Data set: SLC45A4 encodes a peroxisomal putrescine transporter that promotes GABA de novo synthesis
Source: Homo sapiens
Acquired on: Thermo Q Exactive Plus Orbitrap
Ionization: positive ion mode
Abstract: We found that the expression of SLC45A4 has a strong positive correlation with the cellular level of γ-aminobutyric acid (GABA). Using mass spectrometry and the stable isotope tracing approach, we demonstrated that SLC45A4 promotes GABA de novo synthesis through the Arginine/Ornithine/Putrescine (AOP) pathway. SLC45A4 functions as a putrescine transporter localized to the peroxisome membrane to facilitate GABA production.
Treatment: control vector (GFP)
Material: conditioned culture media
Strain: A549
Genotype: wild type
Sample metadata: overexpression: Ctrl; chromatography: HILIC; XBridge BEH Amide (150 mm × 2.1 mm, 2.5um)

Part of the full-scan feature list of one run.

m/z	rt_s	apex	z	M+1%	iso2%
268.175	117	4.6e4	-	-	-
182.139	117	4.4e4	-	-	-
186.113	117	4.4e4	-	-	-
167.107	117	4.1e4	-	-	-
264.253	117	4.0e4	-	-	-
247.227	117	4.0e4	-	-	-
241.116	117	4.0e4	-	-	-
252.181	117	3.9e4	-	-	-
191.128	117	3.7e4	-	-	-
172.097	118	5.2e4	-	-	-
240.196	118	4.4e4	-	-	-
160.062	118	1.7e5	-	-	-
290.269	118	1.2e5	-	-	-
170.118	118	1.2e5	-	-	-
195.113	118	1.2e5	-	-	-
230.140	118	1.2e5	-	-	-
214.253	118	1.1e5	-	-	-
246.243	118	9.1e4	-	-	-
267.180	118	8.1e4	-	-	-
327.141	118	7.3e4	-	-	-
198.185	118	6.6e4	-	-	-
403.101	118	5.6e4	-	-	-
175.108	118	5.2e4	-	-	-
302.090	118	4.7e4	-	-	-
161.046	118	3.9e4	-	-	-
140.107	118	3.8e4	-	-	-
148.097	118	1.5e5	-	-	-
226.034	118	1.2e5	-	-	-
760.585	118	1.1e5	1	52	-
207.018	118	9.0e4	-	-	-
369.223	118	8.2e4	-	-	-
221.078	118	8.2e4	-	-	-
194.997	118	8.2e4	-	-	-
223.154	118	8.1e4	-	-	-
178.986	118	7.7e4	-	-	-
355.233	118	7.2e4	-	-	-
704.578	118	6.3e4	-	-	-
214.984	118	6.3e4	-	-	-
153.102	118	5.5e4	-	-	-
272.295	118	5.5e4	-	-	-
138.066	118	5.4e4	-	-	-
115.076	118	5.0e4	-	-	-
179.118	118	5.0e4	-	-	-
241.095	118	4.8e4	-	-	-
322.186	118	4.8e4	-	-	-
126.092	118	4.4e4	-	-	-
195.186	118	4.2e4	-	-	-
225.196	118	4.1e4	-	-	-
144.175	119	7.1e4	-	-	-
675.941	119	6.2e4	-	-	-
86.061	119	6.0e4	-	-	-
245.267	119	4.8e4	-	-	-
185.129	119	4.7e4	-	-	-
252.207	119	4.5e4	-	-	-
236.164	119	4.2e4	-	-	-
289.126	119	3.8e4	-	-	-
182.081	119	1.0e5	-	-	-
150.055	119	9.2e4	-	-	-
697.954	119	8.2e4	-	-	-
788.615	119	5.9e4	-	-	-
299.149	119	5.8e4	-	-	-
84.056	119	5.1e4	-	-	-
251.176	119	4.8e4	-	-	-
200.201	119	1.6e5	-	-	-
219.174	119	1.3e5	-	-	-
416.286	119	1.0e5	-	-	-
200.237	119	9.1e4	-	-	-
174.149	119	7.2e4	-	-	-
325.121	119	6.2e4	-	-	-
167.118	119	6.0e4	-	-	-
332.183	119	5.7e4	-	-	-
141.102	119	5.2e4	-	-	-
135.067	119	5.0e4	-	-	-
209.129	119	5.0e4	-	-	-
181.134	119	4.9e4	-	-	-
172.170	119	4.5e4	-	-	-
328.212	120	1.5e5	-	-	-
158.190	120	1.4e5	-	-	-
182.118	120	1.2e5	-	-	-
207.144	120	1.2e5	-	-	-
226.129	120	1.1e5	-	-	-
157.170	120	9.9e4	-	-	-
321.131	120	9.7e4	-	-	-
201.196	120	8.9e4	-	-	-
415.278	120	8.8e4	-	-	-
326.196	120	8.8e4	-	-	-
395.239	120	8.7e4	-	-	-
357.236	120	8.7e4	-	-	-
191.091	120	8.3e4	-	-	-
272.258	120	8.2e4	-	-	-
124.076	120	8.1e4	-	-	-
680.443	120	7.9e4	-	-	-
675.440	120	7.7e4	-	-	-
357.087	120	7.4e4	-	-	-
349.122	120	6.5e4	-	-	-
327.201	120	6.2e4	-	-	-
372.259	120	5.9e4	-	-	-
139.087	120	5.7e4	-	-	-
88.040	120	5.2e4	-	-	-
282.206	120	5.1e4	-	-	-
210.113	120	4.8e4	-	-	-
240.180	120	4.7e4	-	-	-
155.154	120	4.7e4	-	-	-
253.191	120	4.7e4	-	-	-
186.185	120	4.1e4	-	-	-
314.181	120	1.8e5	-	-	-
652.411	120	1.8e5	-	-	-
472.275	120	1.8e5	-	-	-
399.250	120	1.8e5	2	38	-
230.079	120	1.7e5	-	-	-
270.155	120	1.7e5	-	-	-
692.406	120	1.7e5	1	27	-
358.207	120	1.6e5	-	-	-
160.043	120	1.6e5	-	-	-
297.217	120	1.6e5	-	-	-
261.131	120	1.6e5	-	-	-
548.364	120	1.5e5	-	-	-
460.312	120	1.5e5	-	-	-
377.233	120	1.4e5	2	31	-
703.575	120	1.4e5	-	-	-
421.259	120	1.4e5	2	47	-
504.338	120	1.4e5	-	-	-
522.356	120	1.2e5	-	-	-
443.272	120	1.2e5	-	-	-
741.479	120	1.2e5	2	60	-
592.390	120	1.1e5	-	-	-
696.438	120	1.1e5	-	-	-
636.417	120	1.1e5	-	-	-
155.118	120	1.1e5	-	-	-
428.249	120	1.1e5	-	-	-
736.432	120	1.0e5	-	-	-
402.233	120	1.0e5	-	-	-
126.066	120	1.0e5	-	-	-
401.262	120	1.0e5	-	-	-
296.170	120	1.0e5	-	-	-
719.466	120	9.9e4	2	98	-
697.453	120	9.8e4	-	-	-
785.505	120	9.1e4	-	-	-
763.492	120	9.1e4	2	90	-
653.425	120	9.0e4	2	75	-
437.291	120	8.6e4	-	-	-
459.304	120	8.6e4	-	-	-
305.158	120	8.1e4	-	-	-
393.265	120	8.0e4	-	-	-
481.317	120	8.0e4	-	-	-
446.260	120	8.0e4	-	-	-
168.102	120	7.9e4	-	-	-
384.223	120	7.8e4	-	-	-
275.110	120	7.7e4	-	-	-
308.185	120	7.6e4	-	-	-
631.413	120	7.5e4	-	-	-
423.275	120	7.1e4	-	-	-
347.083	120	6.6e4	-	-	-
368.254	120	6.5e4	-	-	-
235.118	120	6.4e4	-	-	-
780.459	120	6.2e4	-	-	-
227.175	120	6.1e4	-	-	-
176.071	120	6.1e4	-	-	-
740.464	120	6.1e4	-	-	-
355.220	120	5.9e4	-	-	-
253.128	120	5.8e4	-	-	-
724.469	120	5.7e4	-	-	-
490.286	120	5.5e4	-	-	-
503.329	120	5.2e4	-	-	-
177.112	120	5.1e4	-	-	-
156.102	120	5.1e4	-	-	-
439.265	120	5.1e4	-	-	-
146.060	120	4.9e4	-	-	-
807.518	120	4.6e4	-	-	-
445.289	120	4.4e4	-	-	-
173.067	120	4.3e4	-	-	-
211.181	120	4.0e4	-	-	-
138.091	120	1.7e5	-	-	-
231.084	120	1.3e5	-	-	-
225.030	120	7.8e4	-	-	-
209.138	120	5.5e4	-	-	-
353.091	120	4.9e4	-	-	-
201.976	120	4.2e4	-	-	-
379.751	120	4.0e4	-	-	-
172.058	121	9.5e4	-	-	-
226.165	121	4.7e4	-	-	-
205.033	121	4.5e4	-	-	-
226.144	121	3.7e4	-	-	-
184.003	121	8.5e4	-	-	-
163.100	121	6.4e4	-	-	-
465.286	121	5.9e4	-	-	-
340.197	121	4.9e4	-	-	-
569.937	122	1.3e5	-	-	-
192.945	122	4.2e4	-	-	-
226.180	122	1.6e5	-	-	-
141.983	122	4.1e4	-	-	-
244.191	124	8.2e4	-	-	-
177.038	124	5.5e4	-	-	-
203.223	124	8.9e4	-	-	-
267.144	124	4.0e4	-	-	-
185.021	124	4.8e4	-	-	-
151.197	126	6.5e4	-	-	-
202.001	126	4.4e4	-	-	-
335.181	126	4.6e4	-	-	-
225.072	126	6.7e4	-	-	-
158.165	126	4.2e4	-	-	-
124.024	127	4.0e4	-	-	-
129.139	128	9.2e4	-	-	-
167.049	128	1.2e5	-	-	-
219.110	128	6.3e4	-	-	-
210.019	129	3.8e4	-	-	-
253.044	130	8.0e4	-	-	-
200.034	130	7.9e4	-	-	-
158.013	130	5.5e4	-	-	-
100.087	131	4.5e4	-	-	-
222.005	131	1.7e5	-	-	-
133.983	131	1.3e5	-	-	-
199.039	131	7.1e4	-	-	-
183.062	131	4.8e4	-	-	-
147.169	132	1.1e5	-	-	-
115.123	132	9.2e4	-	-	-
248.170	132	5.6e4	-	-	-
206.027	132	3.7e4	-	-	-
180.978	133	5.9e4	-	-	-
176.139	133	1.6e5	-	-	-
150.179	133	6.5e4	-	-	-
562.343	133	1.7e5	1	25	-
628.383	133	1.7e5	-	-	-
650.897	133	9.6e4	-	-	-
540.832	133	7.9e4	2	43	-
474.291	133	7.2e4	-	-	-
694.422	134	1.1e5	-	-	-
496.304	134	1.0e5	2	45	-
562.845	134	9.7e4	2	45	-
176.997	134	4.9e4	-	-	-
651.399	134	4.7e4	-	-	-
166.055	134	4.3e4	-	-	-
584.356	135	1.8e5	2	65	-
672.409	135	1.2e5	-	-	-
518.819	135	5.8e4	-	-	-
629.386	135	3.8e4	-	-	-
650.396	136	1.4e5	-	-	-
628.884	136	1.2e5	-	-	-
89.054	136	5.0e4	-	-	-
230.175	136	3.8e4	-	-	-
540.330	136	1.4e5	-	-	-
518.317	136	1.3e5	-	-	-
606.871	136	1.1e5	-	-	-
716.435	136	8.0e4	2	55	-
672.910	137	8.1e4	-	-	-
694.923	137	7.2e4	-	-	-
184.046	138	5.2e4	-	-	-
167.093	139	1.5e5	-	-	-
134.060	140	4.5e4	-	-	-
242.053	141	3.9e4	-	-	-
140.068	141	4.4e4	-	-	-
258.030	142	4.9e4	-	-	-
738.448	143	4.7e4	-	-	-
175.001	143	1.2e5	-	-	-
262.982	143	3.9e4	-	-	-
162.907	146	9.0e4	-	-	-
240.028	147	3.9e4	-	-	-
268.175	149	4.1e4	-	-	-
167.082	150	8.1e4	-	-	-
101.108	153	3.9e4	-	-	-
569.937	154	4.7e4	-	-	-
184.057	157	5.0e4	-	-	-
197.968	158	4.9e4	-	-	-
369.311	158	4.3e4	-	-	-
393.298	158	4.2e4	-	-	-
121.065	160	5.4e4	-	-	-
268.104	163	8.0e4	-	-	-
572.935	163	4.6e4	-	-	-
266.121	163	4.7e4	-	-	-
205.143	163	4.0e4	-	-	-
204.102	164	7.5e4	-	-	-
159.028	167	1.1e5	-	-	-
128.954	171	5.1e4	-	-	-
528.180	171	5.2e4	-	-	-
230.989	177	1.1e5	-	-	-
210.041	178	3.9e4	-	-	-
301.056	178	5.7e4	-	-	-
246.170	183	6.8e4	-	-	-
488.395	183	4.1e4	-	-	-
537.878	184	1.1e5	-	-	-
552.910	184	7.1e4	-	-	-
569.937	184	5.6e4	-	-	-
214.943	186	7.0e4	-	-	-
163.983	186	5.2e4	-	-	-
572.935	186	5.9e4	-	-	-
187.058	186	4.9e4	-	-	-
392.264	186	4.5e4	-	-	-
650.396	186	4.4e4	-	-	-
233.099	186	4.0e4	-	-	-
153.091	186	3.8e4	-	-	-
216.940	187	4.4e4	-	-	-
243.064	187	4.1e4	-	-	-
186.112	187	3.7e4	-	-	-
716.024	188	7.3e4	-	-	-
209.987	188	4.8e4	-	-	-
722.016	188	4.1e4	-	-	-
144.040	188	1.7e5	-	-	-
115.062	188	4.7e4	-	-	-
178.072	188	4.1e4	-	-	-
714.027	188	4.1e4	-	-	-
249.073	188	1.7e5	-	-	-
156.984	188	1.0e5	-	-	-
284.295	189	4.0e4	-	-	-
150.113	190	1.0e5	-	-	-
444.057	190	7.3e4	-	-	-
323.197	190	3.8e4	-	-	-
716.061	191	7.5e4	-	-	-
393.050	191	4.9e4	-	-	-
553.059	192	7.1e4	-	-	-
551.062	192	5.1e4	-	-	-
391.053	192	4.3e4	-	-	-
267.144	192	3.9e4	-	-	-
223.046	193	3.9e4	-	-	-
177.044	194	4.4e4	-	-	-
875.072	194	3.8e4	-	-	-
253.128	195	3.7e4	-	-	-
340.047	196	1.3e5	-	-	-
342.044	197	5.2e4	-	-	-
719.058	198	1.6e5	-	-	-
338.050	198	1.6e5	-	-	-
446.054	198	8.5e4	-	-	-
714.064	198	1.1e5	-	-	-
707.075	198	8.7e4	-	-	-
336.053	198	7.2e4	-	-	-
721.054	199	5.8e4	-	-	-
448.051	199	5.0e4	-	-	-
710.070	199	4.7e4	-	-	-
554.057	199	6.3e4	-	-	-
179.041	200	4.2e4	-	-	-
552.060	201	7.5e4	-	-	-
210.079	201	9.3e4	-	-	-
222.113	202	4.1e4	-	-	-
158.067	202	3.9e4	-	-	-
251.041	202	6.4e4	-	-	-
628.382	203	4.5e4	-	-	-
215.983	203	4.6e4	-	-	-
250.057	203	1.0e5	-	-	-
241.094	203	6.9e4	-	-	-
256.263	203	5.2e4	-	-	-
252.171	203	5.0e4	-	-	-
183.077	203	3.8e4	-	-	-
209.129	203	3.7e4	-	-	-
141.041	204	1.7e5	-	-	-
95.024	204	4.4e4	-	-	-
196.035	204	4.0e4	-	-	-
158.056	204	8.2e4	-	-	-
232.047	204	8.0e4	-	-	-
720.019	204	7.3e4	-	-	-
722.016	204	4.6e4	-	-	-
199.073	204	3.8e4	-	-	-
90.055	204	3.8e4	-	-	-
116.046	204	8.0e4	-	-	-
214.036	204	7.5e4	-	-	-
118.061	204	5.3e4	-	-	-
344.207	204	4.7e4	-	-	-
222.062	205	7.0e4	-	-	-
198.011	205	1.3e5	-	-	-
198.062	205	7.2e4	-	-	-
113.035	205	6.8e4	-	-	-
714.027	205	4.4e4	-	-	-
184.035	205	4.2e4	-	-	-
221.078	205	1.4e5	-	-	-
718.022	205	1.0e5	-	-	-
183.051	206	1.0e5	-	-	-
143.056	206	9.9e4	-	-	-
152.057	206	7.0e4	-	-	-
158.981	207	4.0e4	-	-	-
156.040	207	1.4e5	-	-	-
297.217	207	1.1e5	-	-	-
140.045	207	6.2e4	-	-	-
189.074	207	8.9e4	-	-	-
155.076	207	4.4e4	-	-	-
194.010	207	3.9e4	-	-	-
243.064	208	4.8e4	-	-	-
131.056	208	3.9e4	-	-	-
153.091	208	3.8e4	-	-	-
274.201	208	1.1e5	-	-	-
200.128	208	9.8e4	-	-	-
214.943	208	6.6e4	-	-	-
188.128	208	6.0e4	-	-	-
392.264	208	5.0e4	-	-	-
121.040	210	4.3e4	-	-	-
173.916	210	3.8e4	-	-	-
216.940	211	4.7e4	-	-	-
197.961	211	3.8e4	-	-	-
206.100	212	1.0e5	-	-	-
126.066	212	3.8e4	-	-	-
82.946	212	8.5e4	-	-	-
301.056	215	5.0e4	-	-	-
174.128	216	4.1e4	-	-	-
175.001	220	9.4e4	-	-	-
121.084	221	1.1e5	-	-	-
232.154	222	4.5e4	-	-	-
103.055	222	1.1e5	-	-	-
185.021	223	4.4e4	-	-	-
138.055	223	1.4e5	-	-	-
107.050	223	3.8e4	-	-	-
184.046	226	4.2e4	-	-	-
265.177	227	7.4e4	-	-	-
392.288	227	4.0e4	-	-	-
